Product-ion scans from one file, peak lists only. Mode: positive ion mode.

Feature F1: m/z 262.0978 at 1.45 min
mass: 261.0629, 262.0977
norm. int.: 57, 100

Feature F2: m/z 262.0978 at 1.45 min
mass: 79.0218, 92.0279, 176.9897
norm. int.: 82, 100, 79

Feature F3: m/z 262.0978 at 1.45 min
mass: 79.0219, 92.0275, 193.0647
norm. int.: 79, 100, 79

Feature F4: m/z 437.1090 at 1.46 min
mass: 162.9732, 176.0087, 177.0064, 178.0047, 179.0171, 183.9948, 184.9944, 191.9776, 204.0002, 208.9804, 219.0101, 219.9726, 221.0057, 223.9435, 228.9651, 240.9875, 242.9831, 243.1339, 247.0049, 254.9645, 255.9629, 256.9598, 257.9617, 258.9556, 269.9680, 273.9626, 275.9582, 282.0141, 299.9623, 301.9576, 302.9598, 303.9525, 319.0016, 320.9968, 321.1480, 326.1962
norm. int.: 3, 100, 18, 3, 7, 12, 4, 9, 5, 3, 11, 7, 6, 5, 6, 45, 4, 3, 8, 3, 4, 59, 4, 6, 3, 23, 6, 4, 4, 62, 6, 5, 33, 4, 4, 7

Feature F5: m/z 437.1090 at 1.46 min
mass: 299.0916, 317.1019, 359.0960
norm. int.: 71, 24, 100

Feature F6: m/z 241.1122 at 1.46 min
mass: 241.1122
norm. int.: 100

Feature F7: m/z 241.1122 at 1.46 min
mass: 61.0113, 63.9983, 79.0216, 81.0703, 84.9600, 102.9702, 120.9808, 162.9734, 163.0990, 180.9840, 198.9945, 204.0000
norm. int.: 3, 6, 100, 3, 58, 8, 2, 17, 4, 69, 12, 3

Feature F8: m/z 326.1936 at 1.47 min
mass: 163.0990, 326.1936
norm. int.: 9, 100

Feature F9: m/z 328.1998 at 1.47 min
mass: 163.0990, 325.1907, 326.1936
norm. int.: 2, 100, 24

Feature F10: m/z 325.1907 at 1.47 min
mass: 163.0990, 325.1907
norm. int.: 2, 100

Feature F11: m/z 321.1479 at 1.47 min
mass: 243.1338, 321.1480
norm. int.: 80, 100

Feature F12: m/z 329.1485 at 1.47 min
mass: 162.9727, 176.0081, 177.0057, 178.0042, 178.9449, 179.0164, 183.9942, 184.9934, 191.9769, 203.9995, 208.9796, 217.0138, 219.0093, 219.9719, 221.0049, 223.9427, 228.9643, 240.9866, 242.9823, 247.0041, 254.9636, 255.9618, 256.9590, 257.9608, 258.9550, 269.9673, 273.9616, 275.9572, 282.0130, 299.9612, 301.9565, 302.9587, 303.9514, 319.0005, 320.0033, 320.9958
norm. int.: 3, 100, 19, 3, 3, 7, 12, 4, 9, 5, 3, 3, 12, 8, 6, 6, 6, 48, 4, 9, 4, 4, 59, 5, 6, 3, 26, 6, 3, 4, 64, 6, 6, 38, 3, 5

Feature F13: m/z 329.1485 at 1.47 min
mass: 136.0752
norm. int.: 100

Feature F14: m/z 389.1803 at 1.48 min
mass: 389.1803
norm. int.: 100

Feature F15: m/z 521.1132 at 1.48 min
mass: 191.1064, 209.1171, 227.1276, 228.1309, 253.0742, 292.0811, 305.1416, 406.2070, 407.2103, 408.1537, 408.2116, 409.1567, 411.1621, 412.1656, 427.1273, 434.2382, 443.0985, 447.1604, 467.1942, 468.1976, 505.1411, 511.1588, 521.1133
norm. int.: 2, 10, 43, 6, 20, 12, 2, 100, 21, 15, 4, 2, 48, 10, 10, 5, 3, 6, 18, 4, 9, 4, 22

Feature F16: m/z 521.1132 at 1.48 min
mass: 92.0263, 154.9790, 172.9897, 184.9892, 196.9894, 209.0258, 211.0055, 215.0002, 221.0258, 227.0367, 233.0108, 239.0362, 241.0164, 251.0365, 263.0373, 269.0477, 271.0255, 281.0465, 283.0263, 299.0576, 322.0734, 323.0578, 442.0962, 443.0996
norm. int.: 4, 17, 16, 4, 7, 7, 7, 12, 7, 2, 11, 12, 3, 4, 4, 8, 2, 27, 3, 70, 2, 4, 3, 100

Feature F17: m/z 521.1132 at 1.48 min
mass: 154.9789, 172.9895, 196.9897, 209.0264, 211.0056, 214.9998, 221.0263, 233.0110, 239.0359, 251.0364, 263.0361, 269.0457, 281.0471, 299.0577, 442.0973, 443.0995
norm. int.: 14, 23, 8, 5, 5, 18, 7, 19, 11, 7, 5, 5, 28, 74, 5, 100

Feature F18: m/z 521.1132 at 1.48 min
mass: 154.9788, 172.9896, 196.9899, 209.0264, 211.0056, 215.0004, 221.0262, 233.0112, 239.0365, 251.0367, 269.0477, 281.0472, 299.0575, 323.0578, 443.0995
norm. int.: 17, 15, 7, 6, 7, 11, 8, 14, 14, 5, 7, 28, 75, 6, 100

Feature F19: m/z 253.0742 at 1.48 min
mass: 191.1064, 209.1171, 210.1206, 214.0672, 227.1276, 228.1309, 253.0742
norm. int.: 5, 23, 3, 4, 100, 14, 45

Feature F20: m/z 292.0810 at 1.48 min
mass: 191.1064, 209.1171, 210.1206, 214.0672, 227.1276, 228.1309, 253.0742, 254.0722, 292.0811
norm. int.: 5, 23, 3, 4, 100, 14, 45, 2, 28

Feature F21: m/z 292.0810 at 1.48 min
mass: 63.9984, 79.0217, 98.9755, 158.9967, 183.0672, 184.0569, 192.0722, 193.0630, 214.0674, 223.0634, 241.0746, 247.0639, 265.0750, 283.0855
norm. int.: 3, 100, 3, 3, 7, 14, 4, 6, 43, 9, 3, 3, 4, 4

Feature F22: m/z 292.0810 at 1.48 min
mass: 63.9984, 79.0217, 98.9754, 183.0672, 184.0568, 192.0723, 193.0627, 214.0673, 223.0634, 237.0275, 241.0749, 247.0641, 265.0739, 283.0854
norm. int.: 3, 100, 2, 6, 12, 4, 5, 43, 9, 2, 4, 3, 4, 4

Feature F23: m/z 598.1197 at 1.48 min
mass: 191.1064, 209.1171, 253.0742, 292.0811, 305.1416, 406.2070, 407.2103, 408.1537, 408.2116, 409.1567, 411.1620, 412.1656, 427.1273, 434.2382, 443.0985, 447.1604, 467.1942, 468.1976, 511.1588, 520.1060, 521.1133, 522.1169, 523.1136, 583.1552, 598.1196
norm. int.: 2, 10, 20, 12, 2, 100, 21, 15, 4, 2, 49, 10, 10, 5, 3, 6, 18, 4, 4, 6, 22, 4, 3, 5, 11

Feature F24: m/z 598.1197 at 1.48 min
mass: 155.9867, 208.0184, 213.9922, 221.9979, 228.0081, 238.0289, 250.0281, 252.0437, 256.0025, 280.0390, 352.0610, 358.0342, 412.0819, 442.0922, 520.1056
norm. int.: 5, 11, 4, 5, 5, 6, 7, 12, 12, 15, 7, 4, 10, 100, 4

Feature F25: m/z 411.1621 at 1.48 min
mass: 249.1090, 411.1623
norm. int.: 2, 100

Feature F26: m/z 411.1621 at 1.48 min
mass: 411.1622
norm. int.: 100

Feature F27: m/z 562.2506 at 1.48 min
mass: 227.1276, 292.0815, 406.2075, 407.2106, 411.1623, 520.1080, 521.1136, 562.2507
norm. int.: 3, 1, 9, 2, 3, 1, 3, 100

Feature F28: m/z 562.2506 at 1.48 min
mass: 92.0273, 136.0619, 400.1975, 562.2502
norm. int.: 6, 100, 11, 55

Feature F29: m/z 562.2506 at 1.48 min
mass: 136.0618, 400.1962, 562.2520
norm. int.: 100, 10, 57

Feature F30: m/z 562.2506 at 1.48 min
mass: 136.0618, 562.2516
norm. int.: 100, 53

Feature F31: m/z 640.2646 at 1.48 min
mass: 62.4720, 136.0617, 400.1972, 562.2500
norm. int.: 4, 100, 12, 85

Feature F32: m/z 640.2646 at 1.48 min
mass: 92.0288, 136.0619, 400.1976, 562.2510
norm. int.: 9, 100, 16, 83

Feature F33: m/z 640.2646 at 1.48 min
mass: 92.0284, 136.0619, 400.1970, 562.2510
norm. int.: 18, 100, 15, 69

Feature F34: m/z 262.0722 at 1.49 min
mass: 71.0861, 79.0216, 176.9894, 184.0588, 193.0636, 194.9999, 237.0106
norm. int.: 17, 65, 37, 47, 100, 41, 23

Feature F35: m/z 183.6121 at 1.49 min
mass: 163.0990, 164.1023, 183.6121
norm. int.: 100, 3, 7

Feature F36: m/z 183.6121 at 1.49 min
mass: 67.0548, 79.0216, 80.0499, 81.0703, 82.0655, 108.0807, 109.1011, 115.0520, 116.0599, 123.9913, 144.9877, 160.0755, 163.0990, 168.9613
norm. int.: 11, 3, 3, 3, 4, 3, 3, 3, 6, 3, 4, 3, 100, 2

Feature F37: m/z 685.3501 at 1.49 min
mass: 685.3528
norm. int.: 100

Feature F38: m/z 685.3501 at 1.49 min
mass: 92.0295, 184.0758, 307.1810, 325.1908, 326.1939, 327.1970
norm. int.: 3, 2, 5, 100, 10, 6

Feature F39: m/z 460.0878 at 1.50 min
mass: 262.0722, 349.1394, 376.1967, 460.0879
norm. int.: 100, 48, 42, 86

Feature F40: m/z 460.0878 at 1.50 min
mass: 92.0262, 185.9650, 191.9541
norm. int.: 100, 98, 74
